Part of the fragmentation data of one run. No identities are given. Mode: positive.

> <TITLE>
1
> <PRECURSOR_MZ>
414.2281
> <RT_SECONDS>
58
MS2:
155.059 | 100
244.114 | 76
127.061 | 75
141.078 | 39
169.076 | 38
70.032 | 34
226.102 | 34
301.138 | 30
86.065 | 20
189.067 | 19
183.129 | 18
147.052 | 11
198.105 | 11
187.087 | 10
//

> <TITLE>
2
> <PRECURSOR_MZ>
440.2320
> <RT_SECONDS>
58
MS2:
155.059 | 100
127.061 | 84
171.056 | 20
183.129 | 19
70.031 | 18
143.058 | 17
129.077 | 15
255.131 | 14
425.209 | 14
221.086 | 12
249.083 | 12
156.060 | 11
250.141 | 9
244.114 | 9
//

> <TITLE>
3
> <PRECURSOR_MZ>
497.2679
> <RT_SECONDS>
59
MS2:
155.059 | 100
127.061 | 70
187.088 | 52
244.114 | 35
236.124 | 13
129.077 | 13
156.061 | 12
70.032 | 12
169.112 | 11
311.160 | 11
254.135 | 10
497.267 | 10
226.138 | 8
188.090 | 7
//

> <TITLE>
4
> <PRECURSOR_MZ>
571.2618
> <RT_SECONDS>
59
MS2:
571.264 | 100
255.131 | 26
312.156 | 23
127.061 | 22
155.059 | 21
247.096 | 10
167.060 | 9
70.032 | 9
175.098 | 7
158.070 | 6
417.174 | 6
215.096 | 5
313.159 | 5
243.064 | 4
//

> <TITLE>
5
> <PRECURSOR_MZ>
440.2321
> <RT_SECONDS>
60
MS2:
155.059 | 100
127.061 | 78
171.055 | 21
183.129 | 20
143.057 | 18
70.032 | 15
425.208 | 15
129.077 | 13
255.131 | 13
156.061 | 10
250.140 | 10
86.065 | 10
312.156 | 9
240.155 | 9
//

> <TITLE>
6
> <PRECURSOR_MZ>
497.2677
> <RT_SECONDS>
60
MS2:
155.059 | 100
127.061 | 66
187.088 | 54
244.114 | 33
70.032 | 14
236.124 | 14
129.077 | 13
156.060 | 12
311.160 | 12
169.112 | 11
497.267 | 10
254.136 | 8
226.138 | 8
188.091 | 7
//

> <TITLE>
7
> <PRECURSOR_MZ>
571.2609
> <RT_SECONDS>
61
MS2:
571.264 | 100
127.061 | 31
155.059 | 26
255.131 | 25
312.156 | 23
247.096 | 15
167.060 | 10
70.032 | 10
417.174 | 9
175.098 | 7
158.070 | 6
215.096 | 6
514.230 | 5
268.115 | 5
//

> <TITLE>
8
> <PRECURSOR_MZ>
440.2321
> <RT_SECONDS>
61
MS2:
155.059 | 100
127.061 | 82
183.129 | 22
171.055 | 16
143.058 | 16
70.032 | 15
255.131 | 14
425.209 | 13
129.077 | 11
156.061 | 10
86.065 | 9
250.141 | 9
312.155 | 8
86.029 | 8
//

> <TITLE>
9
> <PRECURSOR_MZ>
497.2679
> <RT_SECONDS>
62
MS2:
155.059 | 100
127.061 | 71
187.088 | 52
244.113 | 35
129.077 | 18
70.032 | 16
236.124 | 15
156.059 | 13
311.160 | 11
169.112 | 11
497.268 | 10
110.043 | 10
254.135 | 10
120.054 | 8
//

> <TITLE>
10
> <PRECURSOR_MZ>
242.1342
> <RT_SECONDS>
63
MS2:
86.065 | 100
84.013 | 51
197.109 | 37
169.112 | 11
84.049 | 10
141.078 | 9
129.041 | 9
110.043 | 8
120.054 | 7
152.085 | 6
69.036 | 5
129.076 | 5
225.107 | 4
141.042 | 4
//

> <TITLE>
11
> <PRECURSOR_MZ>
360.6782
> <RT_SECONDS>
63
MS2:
110.043 | 100
129.077 | 90
116.043 | 54
86.066 | 26
176.098 | 25
84.050 | 23
226.102 | 20
70.032 | 20
156.055 | 17
120.054 | 15
251.135 | 12
235.103 | 12
181.041 | 11
166.039 | 11
//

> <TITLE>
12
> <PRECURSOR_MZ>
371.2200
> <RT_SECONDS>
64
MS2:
129.077 | 100
84.049 | 30
240.118 | 13
136.051 | 11
110.043 | 10
86.065 | 10
222.107 | 8
70.032 | 8
130.079 | 8
258.131 | 7
127.061 | 6
84.013 | 6
139.062 | 6
120.054 | 5
//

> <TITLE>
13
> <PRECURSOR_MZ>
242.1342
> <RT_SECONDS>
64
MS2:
86.065 | 100
84.013 | 57
197.110 | 43
169.112 | 12
120.054 | 12
84.049 | 11
141.078 | 9
129.040 | 8
152.084 | 8
110.043 | 7
130.039 | 7
113.080 | 6
129.076 | 6
70.032 | 6
//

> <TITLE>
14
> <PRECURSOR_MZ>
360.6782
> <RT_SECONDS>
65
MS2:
110.043 | 100
129.077 | 90
116.043 | 58
86.065 | 32
176.098 | 28
84.049 | 25
157.111 | 23
70.032 | 22
156.054 | 20
226.102 | 19
166.039 | 15
120.054 | 13
235.103 | 12
251.135 | 11
//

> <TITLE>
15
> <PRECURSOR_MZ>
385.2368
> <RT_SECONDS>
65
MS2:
173.071 | 100
70.032 | 16
185.145 | 14
86.065 | 13
174.074 | 9
72.048 | 6
129.077 | 4
110.043 | 4
136.051 | 3
120.055 | 2
84.049 | 2
217.101 | 2
//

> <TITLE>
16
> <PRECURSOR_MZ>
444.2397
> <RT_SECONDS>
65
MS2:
183.129 | 100
155.059 | 50
127.061 | 39
70.032 | 33
286.163 | 29
211.126 | 22
256.115 | 22
129.076 | 17
159.054 | 15
86.065 | 14
184.132 | 14
189.104 | 12
341.208 | 11
138.031 | 11
//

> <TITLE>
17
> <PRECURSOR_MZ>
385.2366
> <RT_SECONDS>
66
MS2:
173.071 | 100
70.032 | 19
86.065 | 14
185.145 | 14
174.074 | 9
72.048 | 7
129.077 | 4
110.043 | 3
217.100 | 3
120.054 | 2
//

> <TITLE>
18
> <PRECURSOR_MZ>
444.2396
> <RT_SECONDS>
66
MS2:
183.129 | 100
155.059 | 49
127.061 | 39
70.032 | 34
286.163 | 27
211.126 | 21
256.115 | 20
129.077 | 17
86.065 | 16
184.132 | 14
159.054 | 13
189.103 | 12
138.030 | 10
341.209 | 10
//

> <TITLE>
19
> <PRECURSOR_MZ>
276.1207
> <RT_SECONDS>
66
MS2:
120.054 | 100
84.013 | 12
186.071 | 12
231.096 | 11
121.057 | 6
103.025 | 5
188.050 | 5
146.036 | 5
110.043 | 4
84.049 | 3
129.076 | 3
130.040 | 2
91.023 | 2
//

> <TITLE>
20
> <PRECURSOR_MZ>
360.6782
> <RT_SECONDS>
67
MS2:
110.043 | 100
129.077 | 89
86.065 | 55
116.043 | 53
157.111 | 41
84.049 | 32
70.031 | 23
176.097 | 22
156.055 | 21
226.102 | 18
188.051 | 17
120.054 | 15
175.090 | 15
166.040 | 14
//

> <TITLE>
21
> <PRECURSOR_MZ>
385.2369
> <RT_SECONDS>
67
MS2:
173.071 | 100
70.032 | 19
86.065 | 15
185.144 | 13
174.074 | 9
72.047 | 7
217.101 | 5
129.076 | 3
110.043 | 2
143.093 | 2
//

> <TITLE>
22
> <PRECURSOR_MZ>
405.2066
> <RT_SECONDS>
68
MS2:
120.054 | 100
231.096 | 50
130.061 | 45
129.077 | 33
147.089 | 30
405.206 | 30
84.049 | 29
186.071 | 15
121.058 | 10
232.099 | 9
294.169 | 7
84.013 | 7
86.065 | 7
110.043 | 5
//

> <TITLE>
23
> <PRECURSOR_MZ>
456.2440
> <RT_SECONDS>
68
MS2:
183.129 | 100
171.055 | 98
456.250 | 84
155.059 | 67
286.163 | 45
127.061 | 40
143.057 | 36
353.208 | 36
343.163 | 35
268.120 | 31
70.032 | 31
189.103 | 28
211.126 | 27
86.065 | 20
//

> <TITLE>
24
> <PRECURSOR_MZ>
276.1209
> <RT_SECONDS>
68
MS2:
120.054 | 100
231.096 | 13
84.013 | 11
186.071 | 11
121.057 | 7
103.025 | 5
110.044 | 3
84.049 | 3
91.024 | 3
188.051 | 2
146.036 | 2
170.039 | 2
129.077 | 2
//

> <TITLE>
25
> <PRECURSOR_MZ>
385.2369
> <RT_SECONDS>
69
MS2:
173.071 | 100
70.031 | 21
86.065 | 18
185.145 | 14
174.074 | 9
72.047 | 8
217.101 | 7
129.077 | 4
110.044 | 4
143.094 | 3
120.054 | 2
84.049 | 2
136.051 | 2
127.061 | 2
//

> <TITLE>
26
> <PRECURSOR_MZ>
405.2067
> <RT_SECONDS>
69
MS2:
120.054 | 100
231.097 | 52
130.061 | 46
129.077 | 34
405.206 | 33
147.089 | 31
84.049 | 28
186.071 | 14
121.058 | 10
232.100 | 8
86.065 | 8
294.168 | 8
136.051 | 7
84.013 | 6
//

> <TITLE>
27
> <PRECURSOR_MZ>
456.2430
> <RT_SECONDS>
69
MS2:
171.055 | 100
183.129 | 97
155.059 | 71
456.249 | 62
286.163 | 44
127.061 | 42
143.057 | 39
353.209 | 33
70.032 | 29
211.126 | 28
268.118 | 27
129.077 | 26
189.104 | 25
343.164 | 25
//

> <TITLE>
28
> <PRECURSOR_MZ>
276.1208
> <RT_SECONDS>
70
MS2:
120.054 | 100
186.072 | 13
231.097 | 13
84.013 | 13
121.058 | 7
103.026 | 5
84.049 | 4
129.076 | 4
110.044 | 4
91.024 | 3
170.038 | 3
70.031 | 2
//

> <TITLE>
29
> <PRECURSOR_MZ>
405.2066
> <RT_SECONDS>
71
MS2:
120.054 | 100
231.096 | 43
130.061 | 41
129.077 | 31
84.049 | 29
147.089 | 27
405.207 | 25
186.072 | 14
121.057 | 10
86.065 | 9
136.051 | 8
84.013 | 7
294.169 | 6
143.094 | 6
//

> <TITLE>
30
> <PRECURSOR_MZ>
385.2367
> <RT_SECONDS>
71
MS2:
173.071 | 100
70.032 | 18
86.065 | 15
185.145 | 12
217.101 | 10
174.074 | 8
72.047 | 7
143.094 | 6
129.077 | 5
120.054 | 4
110.043 | 4
136.051 | 4
229.138 | 3
127.061 | 2
//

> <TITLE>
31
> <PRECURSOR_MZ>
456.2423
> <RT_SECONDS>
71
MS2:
183.129 | 100
171.055 | 98
155.059 | 69
456.249 | 55
286.164 | 43
127.061 | 42
143.058 | 39
353.209 | 38
129.077 | 34
70.031 | 30
211.126 | 28
268.118 | 28
343.163 | 23
189.104 | 22
//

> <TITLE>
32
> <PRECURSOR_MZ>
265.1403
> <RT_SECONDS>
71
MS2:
120.054 | 100
72.048 | 44
166.065 | 14
110.044 | 11
103.026 | 9
84.050 | 7
121.057 | 6
70.031 | 5
129.077 | 3
86.065 | 3
116.043 | 3
73.051 | 3
91.024 | 2
131.025 | 2
//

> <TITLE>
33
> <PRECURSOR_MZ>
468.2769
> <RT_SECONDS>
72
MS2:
181.077 | 100
468.277 | 83
209.074 | 63
147.089 | 43
130.061 | 31
129.077 | 31
70.032 | 18
155.059 | 17
260.182 | 17
127.061 | 17
86.065 | 16
182.080 | 13
84.049 | 13
210.077 | 9
//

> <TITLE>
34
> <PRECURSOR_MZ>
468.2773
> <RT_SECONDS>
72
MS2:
181.077 | 100
468.277 | 78
209.074 | 59
147.089 | 41
129.077 | 29
130.061 | 29
70.032 | 17
86.066 | 16
84.049 | 15
260.183 | 15
182.080 | 13
155.059 | 13
127.061 | 13
210.078 | 8
//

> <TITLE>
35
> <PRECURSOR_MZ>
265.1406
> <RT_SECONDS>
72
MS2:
120.054 | 100
72.048 | 43
166.064 | 15
103.026 | 9
110.044 | 8
121.057 | 8
84.050 | 4
131.024 | 3
129.077 | 3
86.065 | 3
116.044 | 2
149.036 | 2
70.031 | 2
//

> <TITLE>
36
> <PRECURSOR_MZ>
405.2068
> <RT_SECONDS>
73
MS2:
120.054 | 100
231.097 | 49
130.061 | 41
129.077 | 37
405.206 | 32
84.049 | 29
147.089 | 29
186.071 | 15
136.051 | 14
86.065 | 12
121.057 | 10
143.094 | 8
232.099 | 8
294.168 | 8
//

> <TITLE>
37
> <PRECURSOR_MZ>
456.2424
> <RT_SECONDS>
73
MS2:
183.129 | 100
171.055 | 98
155.059 | 79
456.249 | 60
127.061 | 47
129.077 | 45
286.163 | 45
143.058 | 39
70.032 | 35
353.209 | 34
240.119 | 27
268.118 | 27
189.104 | 26
211.126 | 24
//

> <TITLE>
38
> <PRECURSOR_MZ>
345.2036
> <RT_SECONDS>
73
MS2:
86.065 | 100
143.094 | 48
129.077 | 35
110.043 | 16
72.048 | 15
199.162 | 11
84.050 | 9
120.054 | 9
171.092 | 8
175.088 | 7
70.032 | 6
189.104 | 6
136.052 | 6
87.069 | 5
//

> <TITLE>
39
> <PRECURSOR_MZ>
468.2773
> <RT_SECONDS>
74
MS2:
181.077 | 100
468.277 | 70
209.074 | 55
147.089 | 38
130.061 | 29
129.077 | 27
70.032 | 16
86.065 | 15
260.182 | 14
84.049 | 13
182.080 | 13
210.077 | 8
155.058 | 7
127.061 | 6
//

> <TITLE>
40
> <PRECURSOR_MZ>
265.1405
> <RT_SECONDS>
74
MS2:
120.054 | 100
72.048 | 48
166.064 | 15
110.043 | 8
121.058 | 7
103.026 | 6
131.024 | 4
84.049 | 3
70.031 | 2
129.077 | 2
86.066 | 2
156.054 | 2
116.044 | 2
107.021 | 2
//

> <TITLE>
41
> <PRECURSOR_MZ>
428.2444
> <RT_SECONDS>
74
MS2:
169.112 | 100
155.059 | 89
127.061 | 47
272.146 | 44
197.109 | 30
254.135 | 30
70.032 | 28
226.138 | 23
329.171 | 18
129.077 | 14
175.087 | 13
170.115 | 12
325.212 | 11
217.101 | 10
//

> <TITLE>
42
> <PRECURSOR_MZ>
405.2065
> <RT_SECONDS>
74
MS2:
120.054 | 100
231.097 | 48
130.061 | 44
129.077 | 44
405.206 | 30
147.089 | 30
84.049 | 30
136.052 | 16
186.072 | 15
86.065 | 15
127.061 | 11
143.094 | 10
70.032 | 9
110.043 | 9
//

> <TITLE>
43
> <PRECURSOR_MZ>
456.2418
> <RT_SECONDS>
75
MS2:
171.055 | 100
183.129 | 98
155.059 | 81
127.061 | 67
129.077 | 57
70.031 | 41
143.057 | 39
286.164 | 38
268.118 | 32
240.119 | 30
353.210 | 28
86.065 | 25
211.126 | 25
227.122 | 25
//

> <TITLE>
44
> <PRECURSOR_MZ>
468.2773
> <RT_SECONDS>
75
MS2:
181.077 | 100
468.277 | 68
209.074 | 55
147.089 | 39
130.061 | 29
129.077 | 27
70.032 | 15
86.065 | 15
260.182 | 14
182.080 | 13
84.049 | 13
210.077 | 8
155.059 | 5
127.061 | 5
//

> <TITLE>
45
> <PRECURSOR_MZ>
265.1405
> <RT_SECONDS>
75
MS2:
120.054 | 100
72.048 | 42
166.065 | 12
110.043 | 11
103.026 | 9
121.057 | 8
84.050 | 4
70.031 | 3
116.044 | 3
131.024 | 3
156.054 | 2
//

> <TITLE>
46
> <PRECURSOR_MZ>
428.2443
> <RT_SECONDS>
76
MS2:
169.112 | 100
155.059 | 89
127.061 | 46
272.147 | 43
197.109 | 30
254.135 | 29
226.138 | 26
70.032 | 25
329.172 | 16
170.115 | 12
175.087 | 12
156.061 | 9
325.213 | 9
129.076 | 9
//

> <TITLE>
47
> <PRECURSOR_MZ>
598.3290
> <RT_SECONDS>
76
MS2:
598.329 | 100
430.187 | 21
379.201 | 15
260.110 | 15
268.126 | 11
129.077 | 10
308.124 | 9
171.055 | 8
407.197 | 8
155.059 | 7
396.227 | 5
317.135 | 5
240.129 | 5
495.301 | 5
//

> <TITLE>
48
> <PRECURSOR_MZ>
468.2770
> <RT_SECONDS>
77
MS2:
181.077 | 100
468.276 | 71
209.074 | 56
147.089 | 38
130.061 | 30
129.077 | 26
70.032 | 16
86.065 | 15
84.049 | 14
260.182 | 14
182.080 | 13
210.077 | 8
155.059 | 5
84.013 | 5
//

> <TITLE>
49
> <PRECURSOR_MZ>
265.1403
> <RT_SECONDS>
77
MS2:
120.054 | 100
72.047 | 40
166.064 | 16
110.043 | 15
103.026 | 10
121.057 | 7
84.049 | 5
116.044 | 3
156.054 | 3
131.025 | 3
70.031 | 3
107.021 | 3
86.066 | 3
91.024 | 2
//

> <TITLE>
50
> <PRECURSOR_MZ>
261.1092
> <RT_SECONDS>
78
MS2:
107.021 | 100
120.054 | 63
136.051 | 59
154.051 | 31
155.058 | 24
72.047 | 18
113.044 | 16
70.032 | 16
197.110 | 14
119.023 | 11
188.087 | 10
98.946 | 10
110.044 | 10
91.024 | 10
//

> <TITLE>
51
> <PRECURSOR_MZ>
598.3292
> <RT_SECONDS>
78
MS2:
598.330 | 100
379.201 | 14
430.187 | 14
260.110 | 11
268.126 | 11
129.077 | 9
308.124 | 8
407.197 | 7
171.055 | 6
155.059 | 5
396.227 | 5
380.204 | 4
495.300 | 4
240.129 | 4
//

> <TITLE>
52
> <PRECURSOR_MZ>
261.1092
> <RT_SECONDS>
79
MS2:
107.021 | 100
120.054 | 59
136.051 | 57
154.051 | 35
155.059 | 26
70.032 | 15
113.043 | 14
170.047 | 13
197.109 | 12
72.047 | 12
103.025 | 11
119.022 | 10
98.946 | 9
261.109 | 9
//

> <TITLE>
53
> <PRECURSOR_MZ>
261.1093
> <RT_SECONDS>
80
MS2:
107.021 | 100
136.051 | 69
120.054 | 63
154.051 | 38
170.047 | 28
155.058 | 25
113.044 | 17
70.032 | 13
119.023 | 13
197.109 | 12
188.087 | 11
98.031 | 11
147.020 | 10
72.047 | 9
//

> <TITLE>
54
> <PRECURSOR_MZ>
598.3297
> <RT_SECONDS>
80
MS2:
598.330 | 100
379.201 | 14
430.187 | 11
268.126 | 10
129.077 | 9
308.124 | 8
260.110 | 8
407.198 | 7
171.055 | 6
155.059 | 5
396.229 | 5
495.301 | 4
240.130 | 4
175.088 | 4
//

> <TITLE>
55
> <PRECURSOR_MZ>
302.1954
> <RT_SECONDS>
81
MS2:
86.065 | 100
110.044 | 15
70.032 | 15
199.161 | 13
129.077 | 12
84.049 | 11
189.104 | 11
120.054 | 9
188.051 | 6
136.050 | 5
279.052 | 5
87.068 | 5
84.013 | 4
268.126 | 4
//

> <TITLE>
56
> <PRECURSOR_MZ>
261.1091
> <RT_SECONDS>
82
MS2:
107.021 | 100
136.051 | 78
154.051 | 44
120.054 | 43
155.058 | 25
170.047 | 19
113.043 | 16
119.023 | 15
98.030 | 14
70.032 | 14
91.024 | 13
261.109 | 9
188.087 | 9
103.025 | 7
//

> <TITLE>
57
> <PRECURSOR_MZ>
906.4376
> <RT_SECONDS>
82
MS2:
906.436 | 100
778.376 | 91
511.247 | 66
779.379 | 33
493.237 | 21
681.323 | 19
512.250 | 18
663.310 | 10
468.276 | 10
780.382 | 9
414.191 | 9
396.180 | 9
568.272 | 8
268.116 | 8
//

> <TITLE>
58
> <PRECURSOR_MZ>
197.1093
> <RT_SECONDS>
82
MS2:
154.051 | 100
70.031 | 49
197.109 | 39
124.086 | 39
138.042 | 24
169.111 | 21
153.043 | 20
100.046 | 17
141.114 | 13
72.047 | 13
98.031 | 9
110.043 | 8
155.055 | 7
180.081 | 7
//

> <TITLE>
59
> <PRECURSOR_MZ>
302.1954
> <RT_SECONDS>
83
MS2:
86.065 | 100
136.038 | 16
129.077 | 14
70.031 | 14
110.044 | 13
199.161 | 13
84.050 | 12
120.054 | 10
157.112 | 10
130.040 | 10
189.103 | 9
112.059 | 6
188.051 | 6
268.127 | 5
//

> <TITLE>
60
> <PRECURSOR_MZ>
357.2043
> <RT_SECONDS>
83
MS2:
127.061 | 100
155.059 | 88
70.031 | 39
110.043 | 36
129.076 | 30
86.065 | 23
143.094 | 17
169.076 | 15
226.101 | 15
141.078 | 15
335.081 | 14
84.049 | 13
157.110 | 13
156.058 | 13
//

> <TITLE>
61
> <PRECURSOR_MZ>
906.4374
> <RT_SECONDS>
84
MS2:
906.436 | 100
778.376 | 92
511.248 | 65
779.378 | 34
681.321 | 21
493.237 | 19
512.252 | 17
663.313 | 12
568.272 | 9
780.383 | 9
396.179 | 9
414.192 | 9
268.116 | 8
468.279 | 8
//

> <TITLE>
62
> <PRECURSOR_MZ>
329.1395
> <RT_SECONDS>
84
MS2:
120.054 | 100
86.065 | 17
136.051 | 11
103.025 | 10
116.043 | 10
110.043 | 10
121.057 | 9
70.031 | 8
188.051 | 8
84.050 | 7
129.076 | 7
185.144 | 6
165.033 | 5
146.036 | 5
//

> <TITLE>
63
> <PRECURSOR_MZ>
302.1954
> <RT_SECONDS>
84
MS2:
86.066 | 100
130.039 | 23
136.037 | 19
129.077 | 19
84.050 | 17
110.044 | 15
157.111 | 14
120.054 | 10
70.031 | 10
199.161 | 9
189.103 | 9
170.040 | 7
188.052 | 6
137.042 | 5
//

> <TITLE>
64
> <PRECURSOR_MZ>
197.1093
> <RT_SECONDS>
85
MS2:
154.051 | 100
70.032 | 49
124.086 | 41
197.109 | 30
169.112 | 21
153.043 | 20
72.048 | 12
100.047 | 12
98.031 | 11
141.115 | 10
137.047 | 8
155.056 | 7
138.042 | 5
111.999 | 5
//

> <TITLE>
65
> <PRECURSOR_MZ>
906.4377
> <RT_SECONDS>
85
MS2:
906.437 | 100
778.376 | 88
511.248 | 62
779.378 | 31
681.321 | 19
512.251 | 17
493.236 | 16
663.310 | 11
780.379 | 10
414.192 | 10
568.271 | 10
396.182 | 8
268.116 | 7
835.401 | 6
//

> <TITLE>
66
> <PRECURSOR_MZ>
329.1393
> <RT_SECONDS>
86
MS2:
120.054 | 100
86.066 | 22
116.044 | 16
136.051 | 13
121.058 | 12
103.025 | 11
70.032 | 11
110.043 | 10
185.145 | 10
129.076 | 10
84.049 | 7
165.033 | 6
72.047 | 6
188.052 | 6
//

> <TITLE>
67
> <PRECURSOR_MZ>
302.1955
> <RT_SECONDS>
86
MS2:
86.065 | 100
130.040 | 47
110.043 | 29
136.038 | 29
157.111 | 19
84.050 | 17
129.077 | 17
120.054 | 14
70.032 | 13
170.038 | 10
199.161 | 8
169.054 | 7
189.104 | 7
156.054 | 7
//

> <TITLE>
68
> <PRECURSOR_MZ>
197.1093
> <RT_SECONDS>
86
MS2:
154.051 | 100
70.032 | 49
124.086 | 44
197.109 | 29
169.112 | 23
153.043 | 20
98.030 | 18
100.047 | 12
72.047 | 12
141.114 | 11
137.046 | 7
155.055 | 6
126.053 | 5
111.999 | 5
//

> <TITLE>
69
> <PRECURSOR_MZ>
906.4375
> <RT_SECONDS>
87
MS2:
906.436 | 100
778.377 | 94
511.248 | 60
779.378 | 34
681.321 | 19
493.237 | 18
512.251 | 15
663.309 | 13
414.193 | 9
568.272 | 9
780.383 | 9
396.181 | 8
268.115 | 7
835.400 | 7
//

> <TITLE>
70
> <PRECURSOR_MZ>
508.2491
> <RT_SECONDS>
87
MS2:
110.043 | 100
227.097 | 46
508.248 | 32
391.201 | 28
310.165 | 23
213.105 | 22
261.109 | 18
129.077 | 17
419.197 | 16
155.059 | 14
86.066 | 13
127.061 | 12
209.084 | 11
407.222 | 11
//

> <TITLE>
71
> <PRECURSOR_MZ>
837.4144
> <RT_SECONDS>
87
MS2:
837.415 | 100
709.353 | 73
710.354 | 26
612.299 | 19
442.224 | 16
286.127 | 12
651.310 | 11
155.059 | 9
594.287 | 9
244.114 | 8
268.117 | 8
711.358 | 7
613.302 | 7
187.089 | 7
//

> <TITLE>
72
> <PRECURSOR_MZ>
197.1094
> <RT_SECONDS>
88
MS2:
154.051 | 100
124.086 | 47
70.032 | 47
197.109 | 29
169.112 | 23
98.031 | 20
153.043 | 19
72.048 | 14
141.115 | 13
100.047 | 10
155.055 | 7
137.046 | 6
180.081 | 5
111.999 | 5
//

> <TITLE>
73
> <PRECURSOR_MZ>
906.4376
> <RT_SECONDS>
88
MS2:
906.436 | 100
778.375 | 91
511.249 | 63
779.378 | 35
681.322 | 19
493.236 | 17
512.251 | 14
414.192 | 10
780.382 | 10
663.310 | 10
568.270 | 10
268.115 | 9
396.184 | 8
682.326 | 7
//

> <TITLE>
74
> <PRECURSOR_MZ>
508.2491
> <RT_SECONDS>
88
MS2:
110.043 | 100
227.097 | 48
508.248 | 35
391.201 | 27
213.106 | 19
310.165 | 17
261.109 | 17
129.077 | 17
419.197 | 17
86.065 | 15
155.059 | 14
127.060 | 14
209.085 | 12
70.031 | 11
//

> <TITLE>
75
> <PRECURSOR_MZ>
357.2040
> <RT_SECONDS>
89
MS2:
127.061 | 100
155.059 | 78
98.946 | 59
70.031 | 49
110.043 | 44
86.065 | 37
129.077 | 33
331.108 | 33
116.959 | 29
157.111 | 26
143.093 | 19
141.078 | 18
313.095 | 18
163.017 | 16
//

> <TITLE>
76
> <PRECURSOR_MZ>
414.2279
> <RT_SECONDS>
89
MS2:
155.059 | 100
127.061 | 96
136.051 | 45
331.107 | 37
110.044 | 35
70.031 | 34
86.065 | 31
129.077 | 26
197.109 | 26
313.096 | 23
226.101 | 20
187.088 | 18
120.054 | 18
98.946 | 18
//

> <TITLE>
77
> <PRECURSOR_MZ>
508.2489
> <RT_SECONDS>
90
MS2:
110.043 | 100
227.097 | 42
508.248 | 27
391.201 | 21
129.076 | 16
86.065 | 16
213.106 | 16
310.164 | 14
419.197 | 13
155.058 | 13
127.061 | 11
136.051 | 10
70.032 | 10
209.084 | 10
//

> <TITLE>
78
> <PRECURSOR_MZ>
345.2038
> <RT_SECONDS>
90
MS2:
143.094 | 100
86.065 | 55
72.048 | 21
110.043 | 18
171.092 | 16
175.087 | 15
129.077 | 11
127.061 | 10
152.048 | 10
141.078 | 9
84.049 | 9
186.104 | 8
144.097 | 8
120.054 | 7
//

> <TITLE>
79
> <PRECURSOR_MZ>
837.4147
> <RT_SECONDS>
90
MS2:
837.414 | 100
709.353 | 64
710.357 | 23
612.300 | 17
442.225 | 16
651.309 | 12
286.128 | 10
155.058 | 9
268.116 | 9
513.262 | 9
244.114 | 8
594.288 | 8
127.061 | 8
521.271 | 8
//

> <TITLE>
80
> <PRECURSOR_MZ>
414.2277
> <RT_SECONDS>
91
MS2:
127.061 | 100
155.059 | 93
136.051 | 54
331.107 | 44
70.032 | 42
86.065 | 42
129.077 | 38
110.044 | 31
197.109 | 27
226.103 | 23
313.095 | 21
98.946 | 21
156.056 | 21
169.112 | 19
//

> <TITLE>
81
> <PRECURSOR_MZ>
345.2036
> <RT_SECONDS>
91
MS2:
143.094 | 100
86.065 | 65
72.048 | 27
171.091 | 16
175.088 | 16
110.043 | 14
127.061 | 10
152.048 | 10
186.104 | 9
141.078 | 9
129.077 | 9
84.049 | 8
144.097 | 8
120.054 | 7
//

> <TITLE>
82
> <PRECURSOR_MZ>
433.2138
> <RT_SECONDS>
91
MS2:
120.054 | 100
433.213 | 96
231.097 | 82
158.070 | 57
175.098 | 48
116.044 | 26
129.077 | 18
70.032 | 18
127.061 | 16
155.059 | 14
232.099 | 14
86.065 | 14
115.060 | 12
112.059 | 12
//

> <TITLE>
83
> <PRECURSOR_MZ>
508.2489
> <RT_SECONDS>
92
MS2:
110.044 | 100
227.097 | 46
508.248 | 31
391.202 | 27
213.106 | 22
129.077 | 22
310.165 | 19
86.065 | 18
419.197 | 16
127.061 | 15
155.059 | 13
329.069 | 13
136.051 | 13
120.054 | 11
//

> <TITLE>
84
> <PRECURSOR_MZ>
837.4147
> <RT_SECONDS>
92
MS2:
837.414 | 100
709.353 | 54
710.357 | 22
612.296 | 15
442.224 | 13
155.059 | 11
521.269 | 10
651.307 | 9
244.114 | 8
683.340 | 8
268.115 | 7
578.291 | 7
127.061 | 7
594.290 | 7
//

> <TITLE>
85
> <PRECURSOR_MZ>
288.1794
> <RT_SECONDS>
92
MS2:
86.065 | 100
129.077 | 82
110.044 | 29
84.050 | 28
72.048 | 27
120.054 | 18
118.059 | 16
143.094 | 14
70.032 | 14
158.073 | 11
103.024 | 10
156.053 | 10
116.044 | 8
175.093 | 7
//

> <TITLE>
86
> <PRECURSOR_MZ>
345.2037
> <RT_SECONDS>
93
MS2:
143.094 | 100
86.065 | 58
72.048 | 25
175.088 | 15
110.043 | 13
127.061 | 13
186.104 | 13
141.078 | 12
171.092 | 12
152.048 | 11
129.077 | 10
144.097 | 8
169.076 | 7
84.049 | 7
//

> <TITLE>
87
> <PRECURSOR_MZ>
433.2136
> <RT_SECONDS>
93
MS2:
120.054 | 100
433.213 | 98
231.097 | 84
158.070 | 61
175.098 | 44
116.043 | 30
70.032 | 22
129.077 | 20
127.061 | 16
112.060 | 15
232.100 | 15
186.071 | 13
110.043 | 13
86.065 | 13
//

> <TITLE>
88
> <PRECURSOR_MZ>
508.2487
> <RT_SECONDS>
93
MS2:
110.044 | 100
227.097 | 49
508.247 | 36
129.077 | 30
391.202 | 28
213.106 | 25
136.051 | 20
310.165 | 20
127.061 | 18
120.054 | 18
155.059 | 17
419.197 | 16
329.069 | 16
86.065 | 15
//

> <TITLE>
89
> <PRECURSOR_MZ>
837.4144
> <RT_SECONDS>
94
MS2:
837.414 | 100
709.354 | 48
710.355 | 24
612.298 | 13
521.270 | 11
155.059 | 11
442.225 | 10
513.265 | 8
651.312 | 8
578.292 | 8
127.061 | 7
683.338 | 7
268.117 | 6
286.128 | 6
//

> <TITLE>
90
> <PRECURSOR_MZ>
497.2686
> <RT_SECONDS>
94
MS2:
230.097 | 100
155.058 | 64
127.061 | 44
181.077 | 26
129.077 | 24
70.031 | 20
213.069 | 19
175.098 | 18
86.065 | 16
231.100 | 16
209.074 | 15
136.051 | 14
244.113 | 13
171.055 | 13
//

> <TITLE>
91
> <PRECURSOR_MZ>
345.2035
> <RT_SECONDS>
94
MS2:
143.094 | 100
86.065 | 61
72.048 | 28
175.087 | 18
186.104 | 15
127.061 | 15
141.078 | 14
171.091 | 14
110.044 | 14
129.077 | 12
152.048 | 9
84.050 | 8
144.098 | 8
169.076 | 8
//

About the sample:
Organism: Paenibacillus
MS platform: impact HD
Medium: Nutrient Broth
Time: 48 h
Treatment: coffee extract
Material: bacterial culture extract
Study: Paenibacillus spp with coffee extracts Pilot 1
